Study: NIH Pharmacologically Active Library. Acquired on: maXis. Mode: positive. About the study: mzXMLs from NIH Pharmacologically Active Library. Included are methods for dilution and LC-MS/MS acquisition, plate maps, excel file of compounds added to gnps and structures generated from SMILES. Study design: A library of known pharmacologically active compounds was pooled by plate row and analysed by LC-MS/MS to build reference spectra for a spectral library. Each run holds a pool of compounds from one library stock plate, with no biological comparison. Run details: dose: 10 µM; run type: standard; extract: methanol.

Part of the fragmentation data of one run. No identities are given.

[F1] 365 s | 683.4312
'216.9756': 12.3
'220.9342': 12.5
'243.1164': 16.2
'304.1532': 14.7
'456.5564': 14.2
'539.3863': 18.1
'557.2769': 12.7
'564.5660': 12.7
'598.3145': 15.2
'683.4307': 100.0

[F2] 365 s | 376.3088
'102.0894': 45.2
'103.0946': 45.2
'123.1157': 100.0
'157.0870': 47.3
'211.0536': 48.4
'236.1362': 58.1
'290.1216': 58.1
'302.1985': 86.0
'311.2953': 74.2
'312.2948': 47.3

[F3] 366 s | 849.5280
'335.1219': 18.2
'335.2079': 5.4
'336.1248': 5.0
'455.5235': 4.4
'524.1485': 4.3
'537.3947': 100.0
'538.3950': 49.6
'539.3928': 17.5
'540.3829': 5.4
'540.4008': 4.6

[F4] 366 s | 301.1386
'115.0575': 91.6
'121.0408': 77.4
'130.8311': 73.2
'134.1046': 81.7
'143.0777': 74.7
'155.0879': 76.1
'158.9286': 76.1
'173.1282': 80.3
'185.0948': 73.2
'197.0867': 100.0

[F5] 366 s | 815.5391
'301.1426': 6.9
'537.3934': 100.0
'538.3973': 27.8
'539.3953': 13.5
'540.3979': 2.2

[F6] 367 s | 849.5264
'105.0338': 10.2
'252.8812': 8.8
'335.1164': 20.1
'337.0948': 12.8
'385.1805': 10.5
'424.8482': 10.2
'537.3929': 100.0
'538.3978': 31.4
'539.3994': 9.6
'539.4066': 12.6

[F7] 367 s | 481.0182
'166.0197': 8.6
'168.2087': 4.0
'170.1322': 4.1
'192.9952': 7.0
'220.0056': 17.0
'235.0152': 100.0
'236.0155': 14.1
'237.0149': 9.6
'247.0142': 45.8
'248.0161': 19.5

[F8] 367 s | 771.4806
'133.0878': 52.9
'287.1530': 58.8
'297.0894': 58.8
'301.1423': 100.0
'302.1366': 62.4
'399.1806': 54.1
'427.1569': 52.9
'439.3617': 55.3
'507.2630': 52.9
'686.3829': 54.1

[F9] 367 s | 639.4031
'261.0415': 6.4
'301.1349': 7.6
'361.1857': 10.8
'362.1867': 9.4
'375.2011': 7.9
'381.1209': 8.3
'441.1157': 7.1
'553.3109': 6.3
'554.3367': 6.7
'639.4028': 100.0

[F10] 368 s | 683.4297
'155.0668': 5.1
'170.0853': 4.9
'199.0900': 3.3
'200.1032': 4.0
'301.1408': 3.0
'315.1778': 3.1
'330.9398': 3.4
'357.1996': 3.1
'597.3254': 5.8
'683.4320': 100.0

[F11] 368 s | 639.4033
'114.0583': 3.0
'199.0946': 5.8
'200.1046': 3.2
'287.1440': 6.4
'305.1190': 3.9
'331.1675': 4.1
'361.1875': 4.4
'553.2969': 7.1
'567.3026': 3.0
'639.4069': 100.0

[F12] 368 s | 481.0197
'137.0244': 22.3
'159.9891': 29.9
'233.8753': 28.3
'235.0166': 100.0
'235.0669': 25.5
'247.0139': 29.3
'301.1442': 27.2
'362.1444': 26.1
'378.2042': 23.4
'464.3724': 23.9

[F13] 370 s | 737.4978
'224.1498': 13.0
'227.0886': 12.7
'261.0292': 12.4
'275.0564': 15.7
'332.8687': 14.6
'403.1747': 12.2
'407.2534': 18.0
'472.5485': 12.4
'538.4172': 12.2
'737.5035': 100.0

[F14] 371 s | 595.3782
'127.0387': 4.1
'155.0710': 6.1
'200.0925': 5.9
'234.9997': 3.3
'243.1169': 3.4
'271.1438': 3.2
'469.2261': 3.8
'509.2716': 6.6
'510.2726': 4.1
'595.3822': 100.0

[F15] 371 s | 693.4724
'120.0813': 7.5
'121.1326': 8.4
'216.9807': 6.2
'257.0091': 6.3
'258.0696': 8.8
'301.1453': 6.6
'371.1862': 11.1
'403.1899': 6.3
'608.6873': 7.2
'693.4763': 100.0

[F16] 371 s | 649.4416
'266.0602': 3.1
'303.1196': 3.5
'369.0746': 3.2
'472.0555': 3.6
'481.2721': 4.2
'482.2858': 3.3
'537.3932': 5.0
'538.3926': 4.0
'647.4741': 3.6
'649.4492': 100.0

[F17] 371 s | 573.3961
'149.0210': 69.9
'175.1004': 68.7
'175.1373': 61.4
'240.9562': 100.0
'291.2483': 75.9
'376.2982': 57.8
'385.1801': 81.9
'525.7126': 60.3
'553.8864': 57.8
'571.4870': 59.0

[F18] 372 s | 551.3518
'127.0342': 2.9
'171.0604': 3.8
'186.0941': 4.1
'188.0669': 4.0
'199.0949': 6.7
'215.0938': 6.1
'313.1821': 3.4
'425.2272': 2.9
'465.2426': 3.8
'551.3555': 100.0

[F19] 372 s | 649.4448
'207.0306': 4.3
'310.7070': 4.8
'321.1894': 4.3
'331.1679': 5.1
'347.1855': 4.6
'380.1420': 5.1
'537.3798': 7.3
'537.4084': 9.0
'543.7357': 5.1
'649.4484': 100.0

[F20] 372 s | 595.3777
'122.0633': 8.0
'132.0884': 8.6
'173.1330': 12.3
'327.2093': 9.7
'328.2045': 9.0
'385.1724': 9.2
'404.2106': 8.0
'537.3983': 16.9
'593.4144': 8.0
'595.3846': 100.0

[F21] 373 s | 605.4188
'146.9387': 2.2
'166.9744': 2.5
'198.9715': 2.9
'312.2808': 2.2
'437.2452': 4.1
'498.7010': 2.4
'518.2596': 2.5
'538.3735': 4.1
'538.4053': 3.2
'605.4233': 100.0

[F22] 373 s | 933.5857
'161.0179': 9.3
'226.8428': 9.8
'341.2710': 10.7
'419.1808': 26.3
'420.1834': 11.2
'537.2633': 11.3
'537.3943': 100.0
'537.5482': 9.6
'538.3943': 29.0
'539.3978': 10.8

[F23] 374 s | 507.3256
'127.0379': 7.2
'171.0636': 4.0
'199.0868': 3.8
'243.0620': 3.8
'257.2487': 4.2
'307.1634': 4.2
'326.8971': 3.9
'421.2181': 19.2
'422.2295': 3.6
'507.3283': 100.0

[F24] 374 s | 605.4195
'95.0840': 4.4
'222.0689': 4.5
'268.1703': 4.8
'315.1969': 8.5
'490.2875': 4.8
'537.3981': 6.5
'538.4001': 5.1
'602.1694': 4.8
'602.3696': 4.7
'605.4210': 100.0

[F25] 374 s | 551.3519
'127.0391': 13.8
'142.0676': 14.8
'187.1367': 13.0
'188.0691': 13.8
'268.2237': 13.2
'287.1547': 23.5
'386.4667': 18.5
'426.2071': 13.0
'465.2437': 17.5
'551.3569': 100.0

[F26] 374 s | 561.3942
'172.1867': 2.9
'202.0974': 3.0
'216.8618': 3.3
'219.1776': 3.0
'393.2086': 4.1
'431.3093': 3.0
'484.3209': 3.0
'512.8819': 3.2
'555.7057': 2.9
'561.3945': 100.0

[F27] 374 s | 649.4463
'119.0519': 55.4
'121.0648': 53.0
'238.9524': 50.6
'367.1922': 59.0
'385.1708': 100.0
'445.8982': 57.8
'533.3389': 68.7
'537.3729': 78.3
'537.4066': 72.3
'647.4620': 66.2

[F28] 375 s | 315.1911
'110.9766': 52.8
'126.9536': 91.0
'144.9635': 88.8
'154.0139': 31.5
'160.9850': 29.8
'180.9842': 46.1
'210.0543': 29.8
'216.9854': 73.0
'219.1715': 29.2
'235.0002': 100.0

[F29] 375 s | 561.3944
'158.0339': 3.1
'205.1276': 4.2
'268.1648': 2.9
'290.9121': 3.0
'371.1538': 2.9
'385.1710': 4.5
'395.9973': 3.9
'470.6986': 3.2
'541.3665': 3.2
'561.3940': 100.0

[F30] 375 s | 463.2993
'199.0979': 5.5
'200.1383': 6.4
'218.0797': 6.9
'301.1960': 5.8
'337.1566': 8.3
'376.3060': 6.8
'377.1921': 11.8
'385.3169': 6.2
'456.4330': 5.7
'463.3011': 100.0

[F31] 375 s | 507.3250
'96.8916': 8.6
'155.0704': 7.8
'162.9710': 8.3
'171.0656': 7.9
'220.0239': 7.9
'227.1996': 10.9
'310.3107': 9.2
'317.2137': 8.3
'505.3414': 12.0
'507.3275': 100.0

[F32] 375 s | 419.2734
'171.0315': 11.9
'200.8598': 11.4
'239.9070': 12.8
'293.1335': 15.0
'294.1426': 12.4
'321.8603': 12.4
'336.1195': 12.1
'367.2300': 12.8
'403.1748': 12.1
'419.2792': 100.0

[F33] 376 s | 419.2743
'155.0700': 12.7
'244.1392': 9.5
'255.1071': 9.3
'300.6739': 11.2
'310.8466': 8.7
'323.2322': 9.3
'329.1021': 8.9
'329.1816': 8.7
'412.2969': 11.0
'419.2729': 100.0

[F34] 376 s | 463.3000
'178.9984': 17.6
'186.1274': 18.6
'197.0833': 13.8
'215.0856': 14.4
'248.0327': 16.7
'331.2033': 15.7
'351.2239': 13.8
'353.1214': 18.3
'402.1674': 16.7
'463.2996': 100.0

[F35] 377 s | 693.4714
'222.9203': 15.6
'307.1938': 11.4
'331.1671': 11.1
'392.2111': 13.6
'401.1303': 12.5
'403.1729': 21.9
'444.2089': 11.1
'599.3527': 10.8
'691.4492': 10.8
'693.4731': 100.0

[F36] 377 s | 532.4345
'93.8611': 28.4
'104.9995': 61.8
'106.0005': 26.2
'180.9904': 26.8
'216.9825': 64.5
'222.8847': 34.4
'234.9915': 49.7
'243.1637': 29.5
'385.1685': 100.0
'403.1853': 31.2

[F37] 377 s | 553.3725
'140.0037': 26.1
'162.9351': 26.7
'201.9667': 26.1
'233.0596': 24.6
'269.1690': 25.6
'297.2668': 28.7
'313.1847': 26.7
'354.3251': 27.2
'465.2723': 25.6
'551.3604': 100.0

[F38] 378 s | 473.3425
'152.0586': 4.7
'163.1512': 4.6
'192.0610': 4.8
'201.1642': 4.7
'246.1150': 5.1
'261.1478': 4.9
'305.1424': 5.0
'305.1644': 4.6
'372.8153': 4.9
'473.3426': 100.0

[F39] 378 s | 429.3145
'167.0769': 11.0
'215.0916': 9.6
'241.1536': 10.0
'282.1886': 9.6
'307.2777': 9.2
'310.1664': 10.6
'313.2235': 11.0
'361.2541': 9.4
'368.1377': 10.0
'429.3144': 100.0

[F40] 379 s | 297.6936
'119.0885': 36.0
'121.0273': 39.5
'126.9513': 64.9
'144.9607': 100.0
'162.9720': 64.9
'202.0120': 38.6
'216.9835': 71.0
'234.9078': 47.4
'234.9941': 61.4
'263.2265': 43.8

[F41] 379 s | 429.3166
'151.1498': 8.0
'176.1214': 7.9
'185.1273': 6.9
'210.1295': 7.0
'231.0532': 6.6
'234.9908': 6.6
'243.1800': 7.3
'244.9555': 8.3
'247.2974': 7.3
'429.3175': 100.0

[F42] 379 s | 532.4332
'105.0018': 100.0
'198.0043': 52.1
'198.9739': 66.4
'216.9834': 97.5
'234.9932': 47.9
'288.9975': 46.2
'301.1292': 42.8
'385.1730': 58.0
'391.8499': 50.4
'403.1848': 84.9

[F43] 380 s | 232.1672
'87.9396': 15.6
'132.0839': 18.2
'145.0902': 15.4
'150.0214': 17.3
'160.0797': 18.2
'200.1114': 18.7
'202.1220': 39.9
'216.1380': 100.0
'217.1453': 65.6
'232.1688': 69.8

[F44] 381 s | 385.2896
'62.0169': 17.8
'128.9868': 18.2
'136.1174': 23.5
'144.9648': 18.9
'162.9713': 16.0
'188.9300': 15.7
'205.1850': 15.7
'266.1287': 18.2
'354.9728': 17.4
'385.2914': 100.0

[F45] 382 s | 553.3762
'107.9649': 32.4
'124.1193': 41.7
'177.8904': 29.2
'234.8720': 38.4
'283.2573': 55.0
'313.1826': 55.0
'340.3234': 100.0
'411.2929': 33.1
'507.2813': 31.1
'551.3542': 41.7

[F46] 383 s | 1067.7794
'263.1907': 15.6
'313.1807': 76.1
'349.8391': 17.5
'467.9485': 16.3
'551.4088': 27.3
'553.3776': 100.0
'554.3892': 39.9
'555.3709': 17.5
'556.3681': 18.4
'761.9767': 15.3

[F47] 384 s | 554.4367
'102.0896': 30.1
'103.0936': 13.8
'123.1170': 14.9
'275.0005': 13.8
'283.2628': 56.6
'284.2672': 33.1
'340.2557': 14.6
'340.3204': 100.0
'341.3235': 18.2
'366.3430': 19.5

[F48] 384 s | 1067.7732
'196.9273': 18.7
'306.1142': 18.4
'313.1811': 47.0
'314.1790': 18.7
'406.1498': 18.4
'424.9956': 21.6
'551.4050': 21.9
'553.3826': 100.0
'554.3934': 25.4
'555.3806': 23.3

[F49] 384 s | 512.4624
'89.0061': 7.7
'105.0019': 14.0
'112.1427': 7.6
'115.0195': 26.1
'133.0394': 12.1
'142.9895': 9.0
'143.0162': 100.0
'144.0165': 8.5
'311.2939': 16.1
'368.3471': 20.0

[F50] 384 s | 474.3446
'84.0271': 23.9
'123.0107': 22.9
'163.0270': 23.4
'166.9281': 28.4
'260.2004': 24.9
'332.2011': 27.4
'333.1013': 22.9
'370.3606': 21.8
'472.7695': 24.4
'474.3435': 100.0

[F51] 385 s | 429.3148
'166.0727': 11.5
'194.8962': 11.0
'202.1056': 12.4
'213.0417': 11.9
'261.9238': 13.8
'293.1465': 11.5
'329.1171': 10.5
'405.2193': 13.1
'406.3339': 10.5
'429.3144': 100.0

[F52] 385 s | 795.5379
'282.1055': 19.4
'389.1589': 17.3
'450.2877': 21.3
'451.2869': 25.8
'525.2697': 13.3
'534.3865': 19.4
'534.9213': 12.8
'536.3849': 13.0
'537.3917': 19.7
'795.5413': 100.0

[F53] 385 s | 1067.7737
'226.1985': 25.8
'263.1931': 19.6
'313.1802': 59.6
'329.2110': 20.8
'466.7167': 23.8
'537.3909': 28.9
'553.3785': 100.0
'554.3790': 72.3
'555.2827': 23.1
'555.5454': 19.6

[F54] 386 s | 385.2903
'109.0990': 12.3
'118.0161': 12.0
'127.0097': 13.4
'187.9981': 12.9
'196.0792': 13.7
'216.9820': 13.7
'234.9847': 12.3
'336.9486': 12.6
'382.3536': 13.4
'385.2889': 100.0

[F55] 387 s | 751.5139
'360.8542': 4.7
'537.3952': 6.5
'631.4360': 5.0
'693.3355': 4.8
'709.3828': 25.2
'710.3774': 15.0
'711.3693': 11.7
'712.3827': 5.5
'736.6962': 5.1
'751.5186': 100.0

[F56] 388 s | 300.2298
'117.0726': 100.0
'131.0841': 41.7
'134.1068': 37.4
'142.0890': 47.5
'144.9698': 36.7
'169.1033': 74.8
'173.1290': 96.4
'185.1273': 38.1
'216.9810': 61.9
'219.0214': 37.4

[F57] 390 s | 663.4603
'142.0601': 2.2
'403.1978': 2.1
'481.2653': 2.6
'482.2846': 2.5
'528.9108': 2.5
'537.3798': 2.3
'551.3163': 2.2
'596.1846': 2.0
'607.3934': 2.0
'663.4626': 100.0

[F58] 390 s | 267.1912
'116.0563': 54.1
'155.0750': 46.9
'165.0702': 100.0
'171.1013': 31.6
'181.1002': 34.7
'184.0747': 33.7
'191.0692': 37.7
'193.0829': 37.7
'196.0340': 54.1
'210.0942': 14.3

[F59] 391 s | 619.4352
'168.9317': 3.1
'216.9822': 3.4
'240.9599': 3.4
'242.9560': 3.8
'385.1672': 2.5
'409.1463': 2.6
'411.1501': 2.5
'438.2263': 3.3
'577.3287': 2.8
'619.4370': 100.0

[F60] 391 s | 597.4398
'133.0856': 18.5
'234.9895': 20.8
'254.1958': 17.5
'296.2379': 17.9
'329.2173': 61.0
'385.1671': 16.4
'403.1827': 12.8
'442.3690': 14.1
'536.4170': 21.5
'597.4370': 100.0

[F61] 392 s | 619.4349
'198.9432': 1.9
'222.9526': 1.8
'240.9563': 11.8
'242.9562': 2.4
'387.1784': 1.8
'409.1447': 2.5
'411.1436': 1.7
'437.2316': 3.7
'577.3273': 3.7
'619.4369': 100.0

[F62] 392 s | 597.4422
'133.0860': 27.3
'201.1479': 23.3
'216.9877': 16.4
'226.1535': 15.7
'234.9950': 16.6
'330.2286': 30.4
'385.1632': 16.2
'454.3640': 14.2
'551.5460': 14.4
'597.4363': 100.0

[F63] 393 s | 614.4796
'133.0875': 100.0
'160.9388': 37.3
'216.9775': 47.2
'232.9505': 36.6
'234.9985': 60.5
'240.9571': 68.3
'296.1940': 43.0
'370.2068': 40.1
'403.1882': 38.7
'404.1941': 39.4

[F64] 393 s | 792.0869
'366.1996': 55.0
'367.2041': 69.8
'385.1681': 58.6
'386.1657': 49.1
'450.2851': 100.0
'450.7916': 56.2
'534.3891': 93.5
'534.8833': 77.5
'535.3792': 89.4
'535.8826': 53.9

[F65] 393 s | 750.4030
'235.0248': 18.4
'431.3002': 13.3
'537.3988': 26.9
'693.3298': 16.2
'695.3804': 13.6
'709.3792': 100.0
'710.3846': 32.2
'711.3737': 38.7
'711.3827': 30.8
'712.3726': 23.7

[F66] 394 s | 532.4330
'108.9638': 16.0
'143.0154': 100.0
'144.9578': 23.3
'198.9714': 19.9
'216.9860': 23.9
'234.9904': 19.7
'385.1740': 52.8
'386.1695': 32.9
'403.1909': 30.6
'404.1877': 16.6

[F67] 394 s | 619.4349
'224.9550': 29.3
'240.9543': 100.0
'242.9518': 46.0
'385.1642': 43.3
'410.1584': 32.1
'411.1553': 31.6
'537.3912': 38.6
'577.3384': 40.0
'579.3333': 60.0
'619.4378': 83.7

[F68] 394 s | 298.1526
'119.0865': 43.0
'131.0836': 40.8
'162.9689': 48.0
'168.0826': 33.5
'173.1323': 81.0
'196.0740': 57.5
'242.0920': 100.0
'243.0905': 49.2
'268.2092': 87.7
'298.1510': 56.4

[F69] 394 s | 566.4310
'131.0849': 17.8
'173.1338': 18.4
'185.1335': 11.7
'235.0210': 13.0
'298.2159': 34.3
'299.2136': 16.5
'368.3516': 12.3
'563.3620': 21.3
'564.4379': 12.8
'566.4365': 100.0

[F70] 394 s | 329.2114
'120.9267': 41.1
'142.0224': 40.3
'144.9333': 39.5
'148.9382': 38.8
'170.0515': 51.2
'178.9241': 55.8
'180.9457': 100.0
'182.9424': 38.8
'210.1234': 44.2
'233.0058': 41.9

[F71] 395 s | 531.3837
'105.0001': 3.6
'143.0161': 10.1
'144.9640': 3.4
'180.9885': 2.7
'216.9835': 8.0
'234.9970': 9.3
'253.0092': 4.7
'349.1808': 5.0
'385.1723': 5.6
'531.3848': 100.0

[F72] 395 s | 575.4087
'95.0820': 11.0
'240.9554': 14.6
'242.9572': 18.1
'247.2031': 9.4
'301.1474': 9.6
'335.1676': 10.2
'549.0018': 9.8
'555.4705': 9.4
'573.3563': 9.4
'575.4113': 100.0

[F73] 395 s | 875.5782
'143.0227': 7.4
'189.1264': 9.3
'361.1767': 67.2
'362.1797': 11.0
'365.1350': 15.6
'531.2213': 7.2
'537.3958': 100.0
'538.3978': 40.8
'539.3898': 8.5
'875.5848': 8.5

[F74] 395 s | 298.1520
'131.0829': 73.1
'136.0483': 47.8
'144.9612': 82.8
'162.9688': 41.8
'172.0611': 40.3
'173.1280': 51.5
'186.0978': 45.5
'212.1487': 51.5
'242.1161': 43.3
'268.2058': 100.0

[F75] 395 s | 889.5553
'240.9191': 21.7
'343.1583': 20.0
'375.2484': 22.6
'377.3257': 29.4
'411.0861': 20.8
'534.8745': 20.8
'537.3911': 100.0
'537.4572': 27.2
'538.3992': 87.3
'539.3916': 26.8

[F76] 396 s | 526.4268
'133.0877': 100.0
'162.9684': 49.4
'201.0064': 61.2
'202.0038': 49.4
'255.2093': 56.5
'343.6636': 54.1
'360.7856': 57.7
'388.2171': 60.0
'405.2317': 57.7
'523.5969': 61.2

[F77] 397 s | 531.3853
'115.0198': 11.9
'116.0199': 8.1
'143.0131': 21.9
'144.9627': 13.1
'198.0113': 15.2
'216.9848': 17.2
'234.9941': 9.3
'276.9076': 8.8
'385.1675': 9.9
'531.3827': 100.0

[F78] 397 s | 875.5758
'189.1182': 15.2
'304.8646': 14.4
'361.1727': 75.0
'362.1842': 26.6
'363.1801': 19.6
'417.0920': 13.9
'471.7088': 13.6
'537.3889': 100.0
'538.3994': 66.0
'688.1499': 16.0

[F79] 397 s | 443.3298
'51.0112': 5.2
'80.8715': 5.6
'102.1066': 6.1
'160.0467': 6.0
'164.1467': 5.6
'201.0795': 5.2
'224.7935': 5.3
'322.1561': 6.8
'330.2334': 5.3
'443.3315': 100.0

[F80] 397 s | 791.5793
'234.9950': 89.3
'366.1901': 63.3
'385.1661': 80.1
'450.2885': 100.0
'534.3739': 90.3
'534.8891': 82.7
'535.3851': 47.5
'535.8809': 51.5
'536.8781': 56.6
'733.3832': 46.4

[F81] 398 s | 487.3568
'139.0517': 10.0
'157.0145': 8.8
'185.1432': 10.0
'234.0454': 9.0
'291.1935': 8.6
'292.1555': 9.0
'333.9478': 7.8
'363.0156': 8.0
'466.3467': 8.2
'487.3581': 100.0

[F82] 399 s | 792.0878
'366.1960': 34.9
'366.6952': 33.9
'385.1738': 57.2
'403.1764': 32.2
'450.2934': 70.9
'451.2887': 39.4
'534.3844': 74.0
'534.8784': 100.0
'535.3879': 56.2
'535.8889': 43.8

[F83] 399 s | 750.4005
'235.0086': 30.0
'385.1757': 25.1
'387.2057': 30.3
'519.3196': 20.6
'537.3961': 25.9
'614.6280': 23.6
'709.3817': 100.0
'710.3829': 63.3
'711.3735': 78.3
'712.3669': 66.7

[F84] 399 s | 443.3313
'149.0137': 7.3
'167.0336': 7.4
'188.0690': 6.4
'195.1132': 6.2
'197.1340': 8.8
'198.1162': 7.1
'216.9907': 9.3
'261.1322': 9.2
'423.2453': 8.2
'443.3354': 100.0

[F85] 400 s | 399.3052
'133.0670': 5.2
'144.9646': 4.3
'153.9719': 4.5
'217.1030': 7.6
'218.2003': 5.1
'225.1523': 5.1
'250.1677': 5.2
'283.2737': 4.7
'351.2584': 5.2
'399.3068': 100.0

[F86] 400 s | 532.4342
'104.9978': 44.2
'115.0230': 40.4
'143.0173': 85.1
'144.0163': 36.1
'144.9635': 44.2
'216.9834': 54.3
'234.9943': 100.0
'236.0028': 31.7
'385.1743': 87.0
'403.1815': 97.6

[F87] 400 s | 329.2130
'116.9297': 54.2
'134.9425': 47.9
'162.9324': 53.5
'164.9330': 52.8
'169.0020': 35.2
'171.0081': 35.9
'180.9470': 100.0
'182.9412': 47.2
'202.9716': 34.5
'216.9855': 69.0

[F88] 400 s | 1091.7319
'240.9585': 26.9
'242.9573': 10.0
'409.1434': 40.8
'410.1526': 26.6
'411.1418': 18.1
'412.1503': 9.9
'577.3348': 100.0
'578.3324': 41.7
'579.3278': 43.3
'580.3331': 23.6

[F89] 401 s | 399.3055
'109.1031': 11.4
'144.9696': 9.6
'156.9574': 9.6
'162.9736': 11.0
'197.1481': 9.9
'217.1022': 10.1
'217.9858': 10.5
'224.9821': 12.1
'233.0725': 10.5
'399.3095': 100.0

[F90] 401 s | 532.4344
'105.0014': 58.0
'115.0204': 36.4
'143.0149': 66.7
'216.9835': 91.8
'234.9917': 90.4
'354.6688': 24.7
'385.1693': 100.0
'386.1794': 53.2
'437.0241': 24.2
'448.3518': 26.0

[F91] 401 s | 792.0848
'216.9849': 39.5
'366.1976': 25.9
'385.1653': 27.6
'403.1817': 34.9
'450.2960': 72.1
'450.7942': 38.7
'534.3812': 100.0
'534.8814': 84.9
'535.3943': 25.0
'563.1919': 22.4

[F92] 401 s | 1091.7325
'240.9594': 26.1
'242.9569': 11.3
'409.1472': 25.3
'410.1457': 9.0
'411.1445': 15.5
'577.3329': 100.0
'578.3339': 26.8
'579.3297': 46.6
'580.3321': 17.5
'581.3419': 11.7

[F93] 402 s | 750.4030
'235.2410': 12.6
'265.1942': 12.8
'321.2669': 13.0
'693.3520': 32.3
'694.3642': 16.5
'709.3814': 100.0
'709.5768': 13.0
'710.3784': 32.8
'711.3760': 42.3
'712.3782': 17.4

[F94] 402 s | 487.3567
'122.0984': 6.4
'136.0777': 6.2
'179.0707': 8.2
'179.1186': 10.5
'181.0979': 7.1
'219.1038': 8.2
'240.1259': 8.7
'302.1501': 7.9
'485.1267': 7.7
'487.3617': 100.0

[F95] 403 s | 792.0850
'216.9881': 41.8
'234.9946': 48.9
'366.1994': 50.3
'366.7002': 44.7
'385.1702': 52.5
'450.7908': 74.7
'451.2906': 48.2
'534.3855': 100.0
'534.8815': 45.0
'535.3905': 75.3

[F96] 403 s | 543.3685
'118.9281': 57.5
'153.9817': 46.0
'162.9351': 46.9
'164.9270': 75.2
'178.9269': 48.7
'180.9443': 71.7
'186.9678': 45.1
'245.0104': 56.6
'329.1112': 65.5
'540.3995': 100.0

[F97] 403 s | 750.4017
'180.1056': 19.9
'235.0165': 34.8
'537.4047': 37.3
'693.3346': 44.6
'695.3447': 24.7
'695.3771': 27.2
'709.3859': 93.4
'710.3829': 69.3
'711.3804': 100.0
'712.3831': 20.2

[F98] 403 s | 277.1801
'107.0896': 48.5
'179.1373': 52.5
'206.8044': 47.5
'211.1056': 52.5
'216.9825': 100.0
'218.9800': 44.6
'219.1509': 42.6
'230.0925': 47.5
'234.9917': 43.6
'275.1621': 64.4

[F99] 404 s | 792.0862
'216.9881': 49.6
'282.1057': 47.9
'385.1711': 54.2
'450.2930': 75.8
'450.7876': 65.2
'534.3823': 100.0
'534.8817': 42.4
'535.3812': 47.9
'565.2083': 39.8
'732.3950': 37.7

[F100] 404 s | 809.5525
'117.0943': 18.2
'143.0130': 15.0
'147.8784': 16.4
'226.9473': 18.9
'255.1994': 18.2
'298.1220': 15.4
'336.8673': 15.7
'537.3900': 22.4
'538.4001': 29.7
'809.5638': 100.0
